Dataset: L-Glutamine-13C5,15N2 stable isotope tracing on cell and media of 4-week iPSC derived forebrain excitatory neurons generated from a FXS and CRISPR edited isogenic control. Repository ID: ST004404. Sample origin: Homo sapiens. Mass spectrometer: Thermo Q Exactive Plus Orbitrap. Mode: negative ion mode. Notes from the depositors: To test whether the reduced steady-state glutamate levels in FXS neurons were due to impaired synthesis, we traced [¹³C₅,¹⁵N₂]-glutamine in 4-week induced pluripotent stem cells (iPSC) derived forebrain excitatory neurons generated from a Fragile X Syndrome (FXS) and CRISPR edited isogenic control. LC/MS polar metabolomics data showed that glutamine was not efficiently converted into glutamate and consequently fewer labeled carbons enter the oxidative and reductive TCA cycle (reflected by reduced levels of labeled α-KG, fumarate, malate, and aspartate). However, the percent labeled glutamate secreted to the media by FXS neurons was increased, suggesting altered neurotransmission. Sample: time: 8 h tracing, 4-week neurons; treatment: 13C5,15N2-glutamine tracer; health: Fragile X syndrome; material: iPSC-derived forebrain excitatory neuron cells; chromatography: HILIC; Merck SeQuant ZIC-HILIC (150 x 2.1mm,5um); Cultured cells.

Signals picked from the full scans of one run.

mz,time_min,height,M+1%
364.889,7.40,2.4e5,10
143.035,7.40,2.4e5,-
287.912,7.40,2.4e5,-
220.083,7.40,2.3e5,-
148.062,7.40,2.3e5,-
172.051,7.40,2.1e5,-
144.869,7.40,2.1e5,-
146.866,7.40,2.0e5,-
154.946,7.40,1.9e5,-
215.093,7.40,1.6e5,-
170.046,7.40,1.6e5,-
92.032,7.40,1.6e5,-
187.073,7.40,1.6e5,-
239.069,7.40,1.5e5,-
215.068,7.40,1.4e5,-
212.057,7.40,1.4e5,-
160.070,7.40,1.3e5,-
174.041,7.40,1.3e5,-
147.055,7.40,1.3e5,-
189.041,7.40,1.2e5,-
126.019,7.40,1.2e5,-
149.082,7.40,1.2e5,-
379.083,7.40,1.1e5,-
248.054,7.40,1.1e5,-
221.068,7.40,1.1e5,-
257.925,7.40,1.0e5,-
316.081,7.40,8.6e5,-
284.049,7.40,2.7e5,-
363.023,7.40,1.5e5,-
295.050,7.40,1.2e5,-
268.801,7.40,1.1e5,-
346.891,7.40,1.0e5,-
207.068,7.42,3.8e5,-
262.093,7.42,2.5e5,8
251.004,7.42,2.2e5,-
390.982,7.42,2.1e5,-
117.045,7.42,1.8e5,-
150.886,7.42,1.7e5,-
384.078,7.42,1.6e5,-
234.099,7.42,1.5e5,-
338.050,7.42,1.4e5,13
278.088,7.42,1.2e5,-
294.993,7.42,1.9e5,-
372.971,7.42,1.3e5,-
158.081,7.44,4.4e5,-
192.066,7.44,3.8e5,-
361.007,7.44,2.1e5,18
88.003,7.44,1.8e5,-
112.984,7.47,4.9e5,-
164.835,7.47,4.3e5,-
383.047,7.47,2.6e5,-
381.085,7.47,2.5e5,-
391.033,7.47,2.2e5,-
321.003,7.47,1.7e5,-
480.117,7.47,1.6e5,19
378.073,7.47,3.7e5,-
319.007,7.49,5.4e5,-
340.059,7.49,3.0e5,-
215.020,7.49,2.4e5,-
380.072,7.49,2.1e5,26
156.066,7.49,1.5e5,-
134.864,7.49,1.4e5,-
102.018,7.49,1.4e5,-
169.833,7.49,1.4e5,-
146.024,7.49,1.1e5,-
472.131,7.49,5.2e5,19
369.121,7.49,3.1e5,14
199.804,7.51,6.6e5,-
323.079,7.51,4.9e5,13
282.119,7.51,3.8e5,8
470.170,7.51,2.8e5,18
396.021,7.51,2.3e5,7
201.801,7.51,1.8e5,-
475.057,7.51,1.2e5,24
153.066,7.51,1.2e5,-
122.071,7.51,1.2e5,-
115.058,7.51,1.1e5,-
96.044,7.51,1.1e5,-
212.075,7.51,1.0e5,-
561.215,7.52,3.8e5,29
338.063,7.54,8.1e5,15
116.034,7.54,3.6e5,-
583.198,7.54,2.9e5,26
205.159,7.54,2.1e5,-
318.010,7.54,1.5e5,-
257.819,7.54,1.3e5,-
280.116,7.54,1.2e5,-
322.083,7.54,1.1e5,-
280.091,7.54,1.1e5,-
236.077,7.56,8.4e5,-
128.071,7.56,1.7e5,-
98.060,7.56,1.3e5,-
236.114,7.57,6.9e5,11
467.157,7.57,4.1e5,-
303.921,7.57,1.7e5,-
255.822,7.57,1.1e5,-
293.010,7.59,6.7e5,-
215.046,7.59,2.9e5,-
214.932,7.59,1.9e5,-
341.895,7.59,1.3e5,-
305.918,7.59,1.1e5,-
403.082,7.59,1.1e5,-
253.217,7.59,1.0e5,-
339.898,7.59,1.1e5,-
295.007,7.61,2.5e5,-
246.062,7.61,1.3e5,-
275.000,7.61,1.1e5,-
302.086,7.63,3.2e5,-
233.043,7.63,2.7e5,-
141.016,7.63,2.6e5,-
102.055,7.63,1.9e5,-
84.044,7.63,1.6e5,-
84.019,7.63,1.4e5,-
149.035,7.63,1.3e5,-
247.022,7.63,1.2e5,-
103.039,7.63,1.2e5,-
185.154,7.63,1.1e5,-
113.027,7.63,1.0e5,-
113.019,7.66,1.6e5,-
171.102,7.66,1.6e5,-
460.168,7.66,1.3e5,-
235.040,7.66,1.1e5,-
217.037,7.68,6.4e5,-
172.035,7.68,3.8e5,-
307.084,7.68,2.4e5,-
215.009,7.68,1.9e5,-
174.077,7.68,1.5e5,-
126.027,7.68,1.4e5,-
377.100,7.68,1.2e5,-
97.045,7.68,1.2e5,-
103.998,7.68,1.2e5,-
172.051,7.68,1.1e5,-
123.044,7.68,1.0e5,-
235.075,7.70,5.0e5,-
535.182,7.70,4.2e5,24
135.011,7.70,1.4e5,-
179.064,7.70,1.2e5,-
77.968,7.70,1.1e5,-
308.099,7.70,1.1e5,-
250.093,7.71,3.0e5,-
240.089,7.71,1.4e5,-
253.084,7.71,1.4e5,-
252.100,7.71,1.2e5,-
257.116,7.71,1.0e5,-
271.095,7.71,1.0e5,-
73.028,7.73,7.8e5,-
72.008,7.73,5.4e5,-
122.063,7.73,3.2e5,-
225.089,7.73,2.5e5,-
113.027,7.73,1.9e5,-
243.100,7.73,1.4e5,-
112.015,7.73,1.4e5,-
212.054,7.73,1.4e5,-
161.051,7.73,1.3e5,-
259.091,7.73,1.3e5,-
234.099,7.73,1.3e5,-
247.063,7.73,1.0e5,-
141.066,7.73,1.0e5,-
306.100,7.75,7.1e5,17
200.053,7.75,2.9e5,-
119.047,7.75,2.4e5,-
305.104,7.75,2.0e5,-
355.096,7.75,1.6e5,-
175.024,7.75,1.3e5,-
455.167,7.75,1.2e5,-
242.067,7.75,1.0e5,-
533.153,7.75,1.1e5,-
134.061,7.77,5.9e5,-
102.055,7.77,1.8e5,-
84.044,7.77,1.4e5,-
264.073,7.77,1.3e5,-
516.171,7.77,1.1e5,-
458.152,7.78,1.6e5,-
260.078,7.78,1.0e5,-
139.983,7.80,6.6e5,-
118.041,7.80,6.0e5,-
508.198,7.80,2.9e5,-
278.088,7.80,2.7e5,-
144.066,7.80,2.5e5,-
164.082,7.80,1.8e5,-
108.038,7.80,1.7e5,-
128.071,7.80,1.4e5,-
73.016,7.80,1.2e5,-
140.071,7.80,1.2e5,-
127.050,7.80,1.2e5,-
246.076,7.82,4.7e5,-
225.097,7.82,4.1e5,-
236.094,7.82,2.4e5,-
206.067,7.82,2.1e5,-
215.024,7.82,1.6e5,-
127.003,7.82,1.4e5,-
126.027,7.82,1.3e5,-
283.030,7.84,7.9e5,-
651.242,7.84,4.9e5,16
296.115,7.84,2.6e5,-
296.102,7.84,2.6e5,-
196.062,7.84,2.2e5,-
463.094,7.84,2.0e5,-
97.045,7.84,1.4e5,-
267.100,7.84,1.2e5,-
312.111,7.84,1.0e5,-
254.105,7.85,4.8e5,-
223.096,7.85,2.8e5,-
313.948,7.85,1.1e5,-
223.090,7.87,4.1e5,-
221.104,7.87,4.0e5,-
238.095,7.87,3.9e5,-
417.155,7.87,2.8e5,29
170.996,7.87,2.3e5,-
400.165,7.87,1.8e5,-
367.136,7.87,1.7e5,-
226.098,7.87,1.5e5,-
206.083,7.87,1.4e5,-
248.094,7.87,1.2e5,-
265.148,7.87,2.6e5,-
310.114,7.87,1.9e5,-
473.240,7.87,1.1e5,-
366.085,7.87,1.0e5,-
237.124,7.89,4.9e5,-
367.081,7.89,4.5e5,-
266.105,7.89,3.8e5,-
169.097,7.89,3.2e5,-
242.052,7.89,2.9e5,-
310.126,7.89,2.7e5,-
130.061,7.89,2.0e5,-
294.180,7.89,1.7e5,-
314.166,7.89,1.5e5,-
317.025,7.89,1.2e5,-
217.083,7.89,1.2e5,-
311.169,7.92,9.7e5,-
94.029,7.92,4.7e5,-
205.035,7.92,4.1e5,-
96.976,7.92,3.7e5,-
130.050,7.92,3.5e5,-
205.052,7.92,3.0e5,-
328.046,7.92,1.4e5,-
221.154,7.92,1.4e5,-
113.033,7.92,1.4e5,-
384.119,7.92,1.4e5,-
135.011,7.92,1.3e5,-
297.244,7.92,1.1e5,-
283.069,7.92,2.0e5,-
155.058,7.94,7.2e5,-
110.071,7.94,6.7e5,-
549.175,7.94,5.5e5,-
401.076,7.94,5.4e5,23
462.129,7.94,3.3e5,19
118.979,7.94,3.3e5,-
299.099,7.94,3.3e5,-
148.990,7.94,3.0e5,-
297.039,7.94,2.5e5,-
239.087,7.94,2.0e5,-
361.125,7.94,2.0e5,-
239.023,7.94,1.7e5,-
280.050,7.94,1.7e5,-
292.141,7.94,1.4e5,-
238.075,7.94,1.4e5,-
221.012,7.94,1.4e5,-
141.003,7.94,1.3e5,-
417.188,7.94,1.3e5,-
313.943,7.94,1.3e5,-
303.010,7.94,1.2e5,-
342.120,7.94,1.2e5,-
325.184,7.94,8.8e5,25
297.153,7.94,4.1e5,-
284.061,7.94,1.1e5,-
160.081,7.96,8.8e5,-
282.031,7.96,5.2e5,-
111.008,7.96,5.1e5,-
336.108,7.96,5.0e5,-
162.022,7.96,2.9e5,-
153.016,7.96,2.7e5,-
151.984,7.96,2.3e5,-
134.071,7.96,2.2e5,-
264.073,7.96,1.6e5,-
247.063,7.96,1.2e5,-
444.087,7.97,1.7e5,-
102.026,7.99,7.7e5,-
503.179,7.99,7.7e5,-
445.083,7.99,6.9e5,-
149.089,7.99,6.6e5,-
308.112,7.99,5.7e5,-
178.047,7.99,4.8e5,-
339.200,7.99,4.4e5,-
385.116,7.99,4.3e5,-
193.086,7.99,4.3e5,-
99.044,7.99,4.3e5,-
136.064,7.99,3.5e5,-
312.133,7.99,3.3e5,-
89.020,7.99,2.8e5,-
109.028,7.99,2.2e5,-
219.034,7.99,1.8e5,-
470.114,7.99,1.8e5,-
248.079,7.99,1.8e5,-
349.162,7.99,1.8e5,-
368.037,7.99,1.8e5,-
348.061,7.99,1.7e5,-
267.072,7.99,1.6e5,-
295.077,7.99,1.6e5,-
91.777,7.99,1.5e5,-
442.157,7.99,1.4e5,-
261.059,7.99,1.3e5,-
367.333,7.99,1.1e5,-
277.033,7.99,1.3e5,-
575.054,7.99,1.1e5,-
159.029,8.01,7.8e5,-
177.040,8.01,7.3e5,-
193.079,8.01,5.6e5,-
196.072,8.01,5.2e5,-
141.018,8.01,4.8e5,-
283.023,8.01,4.6e5,-
176.059,8.01,4.3e5,-
175.024,8.01,4.1e5,-
86.031,8.01,3.9e5,-
269.088,8.01,3.5e5,-
222.062,8.01,3.4e5,-
173.089,8.01,2.8e5,-
78.532,8.01,2.6e5,-
207.051,8.01,2.5e5,-
105.018,8.01,2.5e5,-
176.082,8.01,2.4e5,-
312.172,8.01,2.0e5,-
312.119,8.01,1.9e5,-
229.540,8.01,1.5e5,-
118.053,8.01,1.4e5,-
226.083,8.01,1.3e5,-
278.124,8.01,1.3e5,-
572.167,8.01,1.2e5,-
310.151,8.01,1.2e5,-
221.067,8.01,1.2e5,-
235.073,8.01,1.1e5,-
526.119,8.01,1.5e5,-
367.136,8.01,1.1e5,-
117.018,8.03,4.5e5,-
637.245,8.03,3.7e5,-
123.008,8.03,2.6e5,-
365.052,8.03,2.0e5,-
313.948,8.03,1.8e5,-
311.122,8.03,1.2e5,-
338.049,8.03,1.2e5,-
629.259,8.04,8.0e5,16
446.085,8.04,1.3e5,-
636.248,8.04,1.1e5,-
158.046,8.06,7.0e5,-
216.089,8.06,6.1e5,-
174.067,8.06,5.5e5,-
188.057,8.06,5.4e5,-
228.089,8.06,5.1e5,-
225.089,8.06,5.0e5,-
89.013,8.06,5.0e5,-
135.055,8.06,4.6e5,-
96.055,8.06,4.3e5,-
156.056,8.06,4.2e5,-
457.182,8.06,4.1e5,-
142.040,8.06,4.0e5,-
155.035,8.06,3.9e5,-
169.051,8.06,3.9e5,-
158.035,8.06,3.8e5,-
243.100,8.06,3.8e5,-
200.094,8.06,3.7e5,-
241.084,8.06,3.5e5,-
152.134,8.06,3.2e5,-
199.062,8.06,3.2e5,-
229.084,8.06,3.1e5,-
242.105,8.06,3.1e5,-
188.093,8.06,2.9e5,-
230.104,8.06,2.5e5,-
187.072,8.06,2.5e5,-
239.105,8.06,2.4e5,-
197.082,8.06,2.4e5,-
281.116,8.06,2.4e5,-
230.068,8.06,2.4e5,-
267.100,8.06,2.3e5,-
253.084,8.06,2.2e5,-
227.068,8.06,2.1e5,-
223.073,8.06,2.0e5,-
97.045,8.06,2.0e5,-
266.116,8.06,2.0e5,-
244.084,8.06,1.8e5,-
264.100,8.06,1.7e5,-
150.022,8.06,1.7e5,-
86.000,8.06,1.6e5,-
273.111,8.06,1.6e5,-
233.067,8.06,1.5e5,-
257.116,8.06,1.5e5,-
258.100,8.06,1.5e5,-
242.069,8.06,1.4e5,-
272.125,8.06,1.4e5,-
292.132,8.06,1.3e5,-
308.127,8.06,1.3e5,-
262.094,8.06,1.3e5,-
280.096,8.06,1.3e5,-
265.085,8.06,1.3e5,-
285.111,8.06,1.1e5,-
366.877,8.06,1.1e5,-
489.189,8.06,7.2e5,8
270.066,8.06,6.8e5,-
661.190,8.06,2.4e5,-
226.073,8.06,2.2e5,-
504.181,8.06,1.8e5,-
